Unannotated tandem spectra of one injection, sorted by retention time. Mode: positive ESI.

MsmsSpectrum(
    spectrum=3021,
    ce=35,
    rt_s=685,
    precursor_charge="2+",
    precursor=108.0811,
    data=[
    (63.7158, 1),
    (66.3084, 1),
    (71.8483, 1),
    (81.7988, 1),
    (81.9359, 1),
    (85.3630, 1),
    (86.5690, 2),
    (96.5333, 1),
    (103.3485, 1),
    (108.0811, 100),
    (190.4285, 1),
    (204.3856, 1),
    (215.7378, 13)
]
)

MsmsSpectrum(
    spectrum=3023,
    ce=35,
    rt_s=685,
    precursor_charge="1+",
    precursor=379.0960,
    data=[
    (175.0382, 7),
    (177.0358, 17),
    (195.0468, 9),
    (224.7912, 12),
    (240.9808, 27),
    (245.0733, 14),
    (252.9807, 46),
    (270.9914, 100),
    (278.9956, 10),
    (291.0607, 10),
    (294.0060, 8),
    (297.0068, 24),
    (300.0541, 10),
    (309.0709, 15),
    (312.0526, 7),
    (332.9321, 8),
    (338.0703, 16),
    (356.0809, 81)
]
)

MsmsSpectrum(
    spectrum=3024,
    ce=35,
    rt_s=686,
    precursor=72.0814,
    data=[
    (55.0551, 12),
    (56.0502, 1),
    (57.0581, 4),
    (72.0815, 100)
]
)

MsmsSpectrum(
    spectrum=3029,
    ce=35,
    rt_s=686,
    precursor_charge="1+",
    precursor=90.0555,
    data=[
    (51.9834, 2),
    (70.0659, 4),
    (72.0815, 63),
    (73.0849, 3),
    (74.9495, 3),
    (90.0555, 100)
]
)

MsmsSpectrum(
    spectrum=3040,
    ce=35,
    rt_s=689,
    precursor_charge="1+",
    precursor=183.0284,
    data=[
    (110.0717, 3),
    (118.9860, 4),
    (134.9991, 2),
    (135.9998, 4),
    (136.9964, 79),
    (153.0096, 3),
    (154.0101, 4),
    (155.0069, 100),
    (160.0123, 33),
    (178.0228, 51),
    (183.0285, 5)
]
)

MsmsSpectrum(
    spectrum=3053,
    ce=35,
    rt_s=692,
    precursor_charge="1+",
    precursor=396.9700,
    data=[
    (108.0404, 31),
    (117.0752, 32),
    (146.9886, 32),
    (167.8605, 25),
    (192.9893, 100),
    (211.0003, 46),
    (216.0054, 81),
    (234.0155, 72),
    (239.0212, 65),
    (317.1426, 26),
    (365.8144, 30),
    (383.6951, 26)
]
)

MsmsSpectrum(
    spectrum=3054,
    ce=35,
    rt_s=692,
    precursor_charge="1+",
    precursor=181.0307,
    data=[
    (116.9885, 8),
    (134.9989, 100),
    (153.0094, 95),
    (158.0148, 35),
    (176.0253, 54),
    (181.0307, 3)
]
)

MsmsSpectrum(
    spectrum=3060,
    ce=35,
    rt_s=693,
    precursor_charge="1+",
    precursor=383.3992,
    data=[
    (52.9656, 17),
    (193.1341, 23),
    (200.0445, 16),
    (226.9571, 23),
    (266.9575, 36),
    (267.9583, 17),
    (279.9714, 44),
    (297.9824, 100),
    (336.9872, 20)
]
)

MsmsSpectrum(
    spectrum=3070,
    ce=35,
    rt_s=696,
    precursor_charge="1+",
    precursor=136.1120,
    data=[
    (121.0888, 2),
    (136.1121, 100)
]
)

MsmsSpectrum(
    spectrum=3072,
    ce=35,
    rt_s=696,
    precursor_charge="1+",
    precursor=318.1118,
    data=[
    (128.0558, 3),
    (201.0067, 9),
    (219.0172, 13),
    (230.0333, 13),
    (248.0437, 56),
    (254.0331, 25),
    (268.0482, 10),
    (270.0646, 19),
    (272.0436, 16),
    (272.0802, 17),
    (277.0851, 3),
    (286.0592, 6),
    (288.0748, 17),
    (290.0905, 81),
    (293.0800, 3),
    (295.0958, 79),
    (313.1064, 100),
    (318.1119, 21)
]
)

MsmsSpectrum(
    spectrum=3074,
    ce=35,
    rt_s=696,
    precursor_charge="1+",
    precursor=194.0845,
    data=[
    (58.0659, 7),
    (59.0499, 3),
    (71.0736, 5),
    (72.0815, 64),
    (123.0112, 18),
    (135.0441, 28),
    (141.0215, 4),
    (147.0807, 5),
    (149.0596, 2),
    (166.0561, 2),
    (171.0614, 3),
    (194.0846, 100)
]
)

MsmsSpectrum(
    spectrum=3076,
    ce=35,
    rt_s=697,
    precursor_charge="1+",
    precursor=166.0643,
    data=[
    (82.0144, 25),
    (84.0119, 11),
    (100.0247, 81),
    (101.0254, 2),
    (102.0040, 10),
    (102.0223, 61),
    (118.0351, 40),
    (120.0144, 28),
    (120.0327, 43),
    (123.0404, 4),
    (125.0198, 6),
    (125.0380, 5),
    (138.0247, 7),
    (138.0431, 4),
    (141.0509, 3),
    (143.0301, 100),
    (161.0407, 25),
    (161.0585, 5)
]
)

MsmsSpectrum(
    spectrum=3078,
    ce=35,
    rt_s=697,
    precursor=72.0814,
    data=[
    (53.0394, 1),
    (55.0550, 13),
    (57.0581, 5),
    (72.0815, 100)
]
)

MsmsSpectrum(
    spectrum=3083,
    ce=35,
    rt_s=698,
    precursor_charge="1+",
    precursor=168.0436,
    data=[
    (78.0224, 3),
    (84.0120, 8),
    (101.0254, 3),
    (102.0223, 75),
    (104.0015, 4),
    (119.0358, 2),
    (120.0326, 58),
    (121.9935, 4),
    (122.0119, 29),
    (125.0379, 8),
    (127.0173, 3),
    (140.0039, 4),
    (140.0223, 13),
    (143.0486, 8),
    (145.0277, 100),
    (163.0200, 8),
    (163.0382, 32),
    (168.0437, 18)
]
)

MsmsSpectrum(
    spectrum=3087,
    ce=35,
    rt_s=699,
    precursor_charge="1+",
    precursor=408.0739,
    data=[
    (126.0374, 36),
    (215.7513, 11),
    (215.7645, 15),
    (242.0177, 11),
    (260.0282, 30),
    (263.9940, 11),
    (282.0045, 84),
    (288.9388, 5),
    (291.9616, 3),
    (300.0152, 10),
    (305.0207, 8),
    (326.0206, 7),
    (344.0310, 7),
    (367.0470, 14),
    (385.0579, 100),
    (385.0861, 6),
    (403.0695, 14),
    (408.0729, 13)
]
)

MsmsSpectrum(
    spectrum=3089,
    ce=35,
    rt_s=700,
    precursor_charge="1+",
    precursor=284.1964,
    data=[
    (74.9656, 28),
    (86.0970, 38),
    (239.1391, 100),
    (255.9767, 32)
]
)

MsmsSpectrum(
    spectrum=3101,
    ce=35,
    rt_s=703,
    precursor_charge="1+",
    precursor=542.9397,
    data=[
    (59.8941, 21),
    (69.0940, 22),
    (218.8259, 30),
    (218.8383, 100),
    (250.9804, 22),
    (273.9967, 23),
    (280.0573, 21),
    (292.8974, 24),
    (310.3122, 23),
    (458.0080, 27)
]
)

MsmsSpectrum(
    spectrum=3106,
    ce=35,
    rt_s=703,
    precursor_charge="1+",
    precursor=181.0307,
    data=[
    (116.9885, 8),
    (134.9989, 100),
    (153.0094, 93),
    (158.0148, 35),
    (176.0254, 53),
    (181.0308, 3)
]
)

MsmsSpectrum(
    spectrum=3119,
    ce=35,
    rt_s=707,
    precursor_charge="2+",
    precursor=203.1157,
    data=[
    (58.0659, 7),
    (59.0738, 6),
    (60.0815, 37),
    (63.4079, 5),
    (69.2174, 5),
    (85.0290, 100),
    (144.1020, 52),
    (153.1672, 5),
    (157.0046, 5),
    (161.0961, 22),
    (175.0039, 9),
    (175.1118, 5),
    (179.9907, 5),
    (180.0092, 18),
    (180.3457, 5),
    (198.0195, 8),
    (203.1153, 94),
    (262.1283, 41)
]
)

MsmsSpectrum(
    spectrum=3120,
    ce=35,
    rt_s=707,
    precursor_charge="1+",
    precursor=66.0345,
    data=[
    (56.9947, 2),
    (61.6166, 3),
    (66.0345, 100)
]
)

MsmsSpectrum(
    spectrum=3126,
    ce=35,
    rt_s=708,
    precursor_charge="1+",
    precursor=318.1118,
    data=[
    (128.0559, 3),
    (146.0664, 5),
    (201.0067, 4),
    (219.0170, 8),
    (230.0330, 13),
    (248.0438, 47),
    (254.0330, 25),
    (268.0487, 11),
    (270.0638, 19),
    (272.0440, 12),
    (272.0798, 18),
    (286.0601, 5),
    (288.0751, 13),
    (290.0903, 70),
    (293.0808, 5),
    (295.0957, 72),
    (313.1063, 100),
    (318.1119, 18)
]
)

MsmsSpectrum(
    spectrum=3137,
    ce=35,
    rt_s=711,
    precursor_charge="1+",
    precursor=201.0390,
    data=[
    (136.9590, 25),
    (136.9963, 59),
    (154.9692, 42),
    (154.9956, 47),
    (155.0067, 66),
    (160.0123, 59),
    (172.9801, 16),
    (172.9976, 14),
    (173.0062, 41),
    (176.0254, 13),
    (177.9857, 10),
    (178.0031, 15),
    (178.0116, 100),
    (178.0231, 99),
    (195.9877, 17),
    (196.0125, 23),
    (196.0221, 44),
    (201.0382, 17)
]
)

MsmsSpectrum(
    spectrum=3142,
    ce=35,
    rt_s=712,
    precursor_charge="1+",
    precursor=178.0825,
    data=[
    (56.9656, 100),
    (90.0405, 10),
    (97.9918, 38),
    (100.0248, 28),
    (116.0022, 77),
    (118.0352, 15),
    (134.0126, 98),
    (134.0298, 13),
    (134.9989, 24),
    (139.0180, 10),
    (152.0231, 27),
    (153.0094, 28),
    (157.0282, 14),
    (157.0458, 37),
    (158.0148, 12),
    (174.9915, 16),
    (175.0564, 21),
    (176.0253, 14)
]
)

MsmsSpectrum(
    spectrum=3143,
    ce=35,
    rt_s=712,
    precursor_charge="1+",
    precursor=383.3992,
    data=[
    (61.9438, 10),
    (72.0328, 10),
    (81.9623, 9),
    (110.9394, 10),
    (125.0054, 12),
    (172.9522, 16),
    (193.1332, 23),
    (248.9469, 13),
    (266.9578, 16),
    (279.9716, 30),
    (289.9249, 12),
    (297.9817, 100),
    (298.2892, 11),
    (302.9892, 12),
    (320.9981, 12)
]
)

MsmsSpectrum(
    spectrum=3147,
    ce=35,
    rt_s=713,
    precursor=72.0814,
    data=[
    (53.0394, 1),
    (55.0550, 15),
    (57.0581, 5),
    (72.0814, 100)
]
)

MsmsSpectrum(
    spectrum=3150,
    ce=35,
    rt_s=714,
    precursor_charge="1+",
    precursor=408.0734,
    data=[
    (54.9677, 6),
    (126.0373, 28),
    (219.0014, 6),
    (226.9624, 6),
    (242.0167, 13),
    (251.1812, 5),
    (260.0286, 22),
    (263.9938, 15),
    (282.0045, 83),
    (288.9380, 10),
    (300.0146, 11),
    (312.0390, 5),
    (326.0217, 9),
    (367.0470, 20),
    (370.6539, 6),
    (385.0580, 100),
    (403.0687, 12),
    (408.0723, 9)
]
)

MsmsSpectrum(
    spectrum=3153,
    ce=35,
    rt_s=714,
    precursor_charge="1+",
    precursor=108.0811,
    data=[
    (68.9191, 1),
    (68.9610, 1),
    (69.0069, 1),
    (96.0447, 1),
    (108.0811, 100)
]
)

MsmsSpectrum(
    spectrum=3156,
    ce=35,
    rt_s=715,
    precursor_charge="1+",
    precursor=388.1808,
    data=[
    (62.9437, 43),
    (174.9044, 47),
    (226.9602, 100),
    (268.0345, 99),
    (268.9539, 60),
    (294.9438, 65),
    (297.2582, 53),
    (338.0653, 52),
    (371.2650, 50)
]
)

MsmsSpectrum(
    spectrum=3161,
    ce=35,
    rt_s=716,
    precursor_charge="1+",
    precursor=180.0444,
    data=[
    (116.9885, 10),
    (134.9989, 100),
    (153.0094, 96),
    (158.0148, 36),
    (176.0254, 52)
]
)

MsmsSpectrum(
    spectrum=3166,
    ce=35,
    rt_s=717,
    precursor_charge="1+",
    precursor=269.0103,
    data=[
    (65.9830, 6),
    (79.0680, 4),
    (88.0220, 29),
    (90.0377, 29),
    (105.1165, 5),
    (118.0324, 7),
    (134.0270, 33),
    (134.9990, 49),
    (136.0426, 57),
    (153.0093, 49),
    (158.0148, 57),
    (176.0253, 100),
    (181.0308, 25),
    (199.0413, 36),
    (202.0737, 6),
    (224.0982, 10),
    (224.1092, 7),
    (228.0756, 4)
]
)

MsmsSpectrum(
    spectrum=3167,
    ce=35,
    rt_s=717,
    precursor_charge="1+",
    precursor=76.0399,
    data=[
    (52.5886, 14),
    (58.0658, 64),
    (63.8828, 16),
    (76.0400, 100)
]
)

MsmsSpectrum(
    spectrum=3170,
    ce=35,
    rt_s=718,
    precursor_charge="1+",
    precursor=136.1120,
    data=[
    (121.0889, 1),
    (136.1121, 100)
]
)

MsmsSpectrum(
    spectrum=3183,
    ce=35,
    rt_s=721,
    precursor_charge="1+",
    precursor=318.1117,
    data=[
    (146.0663, 4),
    (201.0067, 6),
    (219.0173, 9),
    (230.0330, 14),
    (248.0438, 51),
    (254.0331, 27),
    (268.0485, 11),
    (270.0643, 19),
    (272.0436, 18),
    (272.0800, 18),
    (277.0863, 4),
    (286.0595, 5),
    (288.0750, 17),
    (290.0904, 81),
    (293.0797, 4),
    (295.0959, 85),
    (313.1065, 100),
    (318.1118, 18)
]
)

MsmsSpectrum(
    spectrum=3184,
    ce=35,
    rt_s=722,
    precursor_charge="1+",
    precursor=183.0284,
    data=[
    (110.0716, 3),
    (118.9861, 4),
    (134.9990, 2),
    (135.9999, 4),
    (136.9964, 81),
    (153.0096, 3),
    (154.0102, 6),
    (155.0068, 100),
    (160.0122, 31),
    (166.1340, 2),
    (178.0228, 51),
    (183.0284, 5)
]
)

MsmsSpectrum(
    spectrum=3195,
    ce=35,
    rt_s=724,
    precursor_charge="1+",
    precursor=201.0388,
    data=[
    (136.9590, 17),
    (136.9964, 62),
    (152.9745, 9),
    (154.9695, 48),
    (154.9956, 20),
    (155.0068, 62),
    (160.0121, 62),
    (172.9800, 16),
    (173.0067, 18),
    (176.0258, 12),
    (177.9853, 12),
    (178.0121, 22),
    (178.0231, 100),
    (183.0285, 10),
    (195.9880, 11),
    (196.0127, 22),
    (196.0220, 15),
    (201.0386, 12)
]
)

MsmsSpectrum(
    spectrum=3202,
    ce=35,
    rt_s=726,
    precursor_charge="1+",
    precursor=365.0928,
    data=[
    (119.0193, 9),
    (143.0189, 13),
    (155.0190, 11),
    (161.0291, 17),
    (173.0294, 17),
    (185.0294, 39),
    (185.0418, 23),
    (193.1339, 7),
    (197.0293, 15),
    (203.0406, 8),
    (203.0524, 47),
    (215.0399, 12),
    (227.0401, 9),
    (245.0506, 100),
    (263.0614, 18),
    (266.9571, 13),
    (275.0605, 11),
    (286.0768, 8)
]
)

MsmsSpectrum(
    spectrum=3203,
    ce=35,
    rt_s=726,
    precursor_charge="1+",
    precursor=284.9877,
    data=[
    (74.9002, 30),
    (96.1283, 26),
    (128.0748, 37),
    (150.9764, 73),
    (159.9813, 24),
    (173.9922, 43),
    (218.0915, 66),
    (218.1044, 100)
]
)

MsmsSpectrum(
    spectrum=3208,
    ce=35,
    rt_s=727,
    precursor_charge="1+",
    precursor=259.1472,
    data=[
    (66.0602, 5),
    (97.0288, 20),
    (146.8468, 5),
    (161.0961, 6),
    (191.9654, 6),
    (194.9506, 6),
    (199.1482, 5),
    (212.9761, 100),
    (216.8305, 26),
    (216.8437, 16),
    (217.1579, 12),
    (217.9821, 5),
    (230.9862, 9),
    (235.9921, 97),
    (236.8801, 5)
]
)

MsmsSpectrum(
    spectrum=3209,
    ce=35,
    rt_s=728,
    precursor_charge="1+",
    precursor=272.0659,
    data=[
    (55.9798, 5),
    (57.0706, 5),
    (159.0148, 5),
    (171.1147, 5),
    (190.9969, 7),
    (208.0237, 77),
    (209.0078, 45),
    (214.9146, 37),
    (214.9277, 28),
    (226.0342, 100),
    (227.7857, 5),
    (231.0397, 44),
    (249.0503, 16),
    (254.2483, 7),
    (267.0154, 7),
    (272.0663, 9)
]
)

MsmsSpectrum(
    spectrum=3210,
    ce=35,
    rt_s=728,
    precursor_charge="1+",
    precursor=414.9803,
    data=[
    (50.0805, 20),
    (57.0886, 21),
    (119.0859, 100),
    (184.0374, 22),
    (199.9173, 26),
    (215.0912, 23),
    (226.9699, 33),
    (250.9813, 23),
    (251.9807, 65),
    (274.9975, 30),
    (277.9911, 28),
    (325.0051, 41),
    (347.9843, 34),
    (369.0306, 33)
]
)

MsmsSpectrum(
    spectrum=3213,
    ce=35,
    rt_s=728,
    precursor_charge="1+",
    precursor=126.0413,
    data=[
    (69.9667, 8),
    (82.0900, 8),
    (83.0151, 10),
    (84.9277, 10),
    (85.0514, 14),
    (101.0255, 66),
    (102.0224, 100),
    (103.0197, 14),
    (103.0257, 77),
    (108.0117, 26),
    (114.1467, 9),
    (119.0358, 50),
    (120.0146, 19),
    (120.0327, 94),
    (121.0151, 75),
    (121.0305, 13),
    (121.0360, 60),
    (124.0413, 9)
]
)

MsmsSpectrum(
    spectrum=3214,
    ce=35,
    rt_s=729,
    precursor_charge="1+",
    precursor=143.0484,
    data=[
    (60.9584, 42),
    (68.0732, 21),
    (87.0382, 20),
    (100.1125, 51),
    (102.0224, 56),
    (118.0352, 44),
    (120.0324, 50),
    (128.0591, 24),
    (135.0613, 25),
    (137.9979, 100)
]
)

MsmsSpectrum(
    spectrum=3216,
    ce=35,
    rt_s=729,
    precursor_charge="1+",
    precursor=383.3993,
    data=[
    (69.0088, 31),
    (193.1337, 66),
    (195.9279, 31),
    (226.9621, 43),
    (241.9369, 30),
    (248.9473, 39),
    (266.9573, 100),
    (290.9754, 32)
]
)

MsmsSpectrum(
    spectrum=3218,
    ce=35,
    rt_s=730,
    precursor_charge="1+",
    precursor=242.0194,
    data=[
    (151.9769, 6),
    (172.1162, 9),
    (180.1748, 9),
    (194.9874, 24),
    (195.9877, 100),
    (202.9699, 5),
    (203.0106, 4),
    (211.1755, 5),
    (212.9979, 18),
    (213.9780, 6),
    (213.9983, 84),
    (214.0984, 57),
    (214.1114, 24),
    (218.9663, 30),
    (219.0037, 38),
    (226.1805, 12),
    (237.0143, 39),
    (242.0204, 12)
]
)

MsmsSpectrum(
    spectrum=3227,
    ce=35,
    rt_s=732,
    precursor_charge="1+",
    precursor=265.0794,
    data=[
    (60.0815, 4),
    (104.1074, 7),
    (182.9901, 4),
    (192.9895, 3),
    (201.0006, 5),
    (210.9996, 3),
    (216.0056, 3),
    (242.0637, 100),
    (260.0742, 24),
    (265.0797, 14)
]
)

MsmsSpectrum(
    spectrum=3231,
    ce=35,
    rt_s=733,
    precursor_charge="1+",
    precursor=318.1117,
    data=[
    (128.0558, 4),
    (201.0065, 7),
    (216.9021, 10),
    (219.0174, 9),
    (230.0332, 15),
    (248.0440, 44),
    (254.0334, 28),
    (268.0489, 11),
    (270.0648, 17),
    (272.0435, 14),
    (272.0801, 21),
    (286.0592, 6),
    (288.0750, 16),
    (290.0907, 77),
    (293.0809, 4),
    (295.0961, 84),
    (313.1067, 100),
    (318.1124, 24)
]
)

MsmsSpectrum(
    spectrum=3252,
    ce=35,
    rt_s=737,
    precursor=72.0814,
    data=[
    (55.0550, 15),
    (56.0502, 1),
    (57.0581, 5),
    (72.0814, 100)
]
)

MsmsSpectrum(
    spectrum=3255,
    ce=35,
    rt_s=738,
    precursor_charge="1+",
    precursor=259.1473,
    data=[
    (57.0707, 5),
    (66.9831, 5),
    (156.0768, 6),
    (159.9171, 7),
    (175.1120, 7),
    (182.9708, 6),
    (194.9505, 10),
    (194.9659, 9),
    (206.1145, 5),
    (212.9762, 100),
    (217.1585, 8),
    (230.9424, 9),
    (231.1742, 11),
    (235.9921, 89),
    (256.2848, 6)
]
)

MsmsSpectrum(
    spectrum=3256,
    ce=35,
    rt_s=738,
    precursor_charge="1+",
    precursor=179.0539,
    data=[
    (116.9886, 9),
    (134.9989, 100),
    (153.0094, 93),
    (158.0149, 33),
    (176.0255, 51)
]
)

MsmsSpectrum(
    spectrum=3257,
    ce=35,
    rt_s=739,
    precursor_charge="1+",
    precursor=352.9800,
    data=[
    (65.9148, 7),
    (88.9012, 8),
    (93.9144, 8),
    (135.8447, 9),
    (192.9893, 56),
    (208.2008, 9),
    (210.9999, 49),
    (214.9391, 100),
    (214.9519, 16),
    (216.0058, 52),
    (234.0160, 47),
    (239.0210, 27),
    (348.0415, 11)
]
)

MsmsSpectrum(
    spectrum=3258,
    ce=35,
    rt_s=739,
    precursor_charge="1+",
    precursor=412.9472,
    data=[
    (100.1338, 16),
    (208.9676, 20),
    (226.9765, 24),
    (234.9669, 15),
    (252.0225, 16),
    (252.9770, 71),
    (275.9941, 19),
    (293.9579, 27),
    (349.0222, 33),
    (367.0327, 100)
]
)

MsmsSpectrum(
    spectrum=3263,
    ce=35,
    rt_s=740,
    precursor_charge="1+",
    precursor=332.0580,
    data=[
    (127.8804, 3),
    (158.0119, 5),
    (176.0227, 58),
    (183.0438, 4),
    (185.0592, 3),
    (194.0327, 5),
    (212.9974, 4),
    (213.0545, 4),
    (216.1388, 4),
    (219.0106, 5),
    (229.0316, 17),
    (244.1337, 19),
    (263.0000, 4),
    (273.0211, 13),
    (291.0315, 100),
    (309.0423, 39),
    (314.0476, 10),
    (332.0581, 11)
]
)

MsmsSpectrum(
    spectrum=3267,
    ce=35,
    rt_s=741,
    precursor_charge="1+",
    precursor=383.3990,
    data=[
    (55.0240, 39),
    (55.0714, 42),
    (75.9286, 43),
    (93.1301, 37),
    (96.0535, 48),
    (100.8788, 37),
    (193.1332, 65),
    (220.2269, 75),
    (220.2393, 100),
    (229.8338, 40),
    (266.9578, 79),
    (267.9587, 57),
    (279.0160, 41),
    (300.9710, 56),
    (308.9366, 44),
    (313.1745, 55)
]
)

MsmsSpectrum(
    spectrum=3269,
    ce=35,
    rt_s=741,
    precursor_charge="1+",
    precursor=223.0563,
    data=[
    (100.0249, 10),
    (118.0351, 5),
    (131.0191, 23),
    (133.0348, 3),
    (149.0235, 5),
    (149.0298, 11),
    (154.0350, 41),
    (156.0507, 11),
    (159.0143, 4),
    (172.0455, 12),
    (174.0614, 5),
    (177.0247, 26),
    (177.0517, 3),
    (182.0299, 23),
    (195.0352, 10),
    (200.0405, 100),
    (218.0510, 30),
    (223.0561, 12)
]
)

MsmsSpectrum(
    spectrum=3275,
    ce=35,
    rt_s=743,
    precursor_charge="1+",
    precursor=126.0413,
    data=[
    (68.9443, 9),
    (68.9833, 7),
    (84.0119, 9),
    (84.9277, 16),
    (85.0514, 11),
    (101.0254, 62),
    (102.0224, 100),
    (103.0195, 16),
    (103.0257, 81),
    (115.1155, 8),
    (118.0350, 9),
    (119.0358, 47),
    (120.0326, 72),
    (121.0150, 57),
    (121.0299, 12),
    (121.0361, 62),
    (124.0414, 12),
    (126.0416, 11)
]
)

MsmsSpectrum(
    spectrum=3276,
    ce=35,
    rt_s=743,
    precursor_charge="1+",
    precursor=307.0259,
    data=[
    (63.9513, 4),
    (115.0495, 3),
    (154.9971, 3),
    (191.0254, 8),
    (200.1860, 3),
    (215.0796, 3),
    (216.9631, 15),
    (217.0043, 100),
    (226.9563, 4),
    (235.0148, 38),
    (236.9992, 3),
    (240.0202, 61),
    (242.9782, 8),
    (258.0310, 9),
    (263.0364, 14),
    (269.0093, 3),
    (295.7609, 3),
    (302.0525, 11)
]
)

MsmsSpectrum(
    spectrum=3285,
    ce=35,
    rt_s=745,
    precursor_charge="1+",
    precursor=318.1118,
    data=[
    (128.0559, 4),
    (201.0067, 6),
    (217.0265, 9),
    (219.0169, 9),
    (230.0333, 14),
    (248.0435, 49),
    (254.0330, 25),
    (268.0487, 8),
    (270.0642, 20),
    (272.0437, 15),
    (272.0798, 20),
    (286.0590, 5),
    (288.0745, 15),
    (290.0904, 71),
    (293.0804, 4),
    (295.0959, 79),
    (313.1064, 100),
    (318.1119, 17)
]
)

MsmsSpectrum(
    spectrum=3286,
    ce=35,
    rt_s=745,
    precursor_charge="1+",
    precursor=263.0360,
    data=[
    (191.0251, 13),
    (198.9936, 3),
    (217.0042, 100),
    (235.0148, 38),
    (240.0201, 61),
    (258.0306, 8),
    (263.0363, 11)
]
)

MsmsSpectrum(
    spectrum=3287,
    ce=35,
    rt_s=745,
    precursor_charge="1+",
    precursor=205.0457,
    data=[
    (100.0247, 4),
    (113.0088, 3),
    (131.0190, 37),
    (136.0245, 3),
    (149.0295, 18),
    (154.0349, 100),
    (172.0454, 36),
    (177.0510, 16),
    (182.0294, 4),
    (195.0615, 2),
    (200.0404, 13)
]
)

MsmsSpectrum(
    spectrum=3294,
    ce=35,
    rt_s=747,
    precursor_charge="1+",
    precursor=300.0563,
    data=[
    (131.0191, 16),
    (133.0345, 5),
    (149.0295, 9),
    (159.0141, 4),
    (177.0246, 32),
    (195.0350, 10),
    (200.0403, 6),
    (213.0243, 20),
    (215.0397, 4),
    (226.9409, 3),
    (231.0356, 14),
    (233.0499, 7),
    (241.0193, 16),
    (259.0298, 100),
    (277.0404, 85),
    (282.0456, 10),
    (295.0026, 7),
    (300.0563, 14)
]
)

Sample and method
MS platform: Q Exactive
Run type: standard
Method: HILIC positive mode DDA
Material: standard mix of compounds in water
Run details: chromatography: HILIC; SeQuant ZIC- pHILIC (150 x 2.1mm,5um); sample source: Standards
Data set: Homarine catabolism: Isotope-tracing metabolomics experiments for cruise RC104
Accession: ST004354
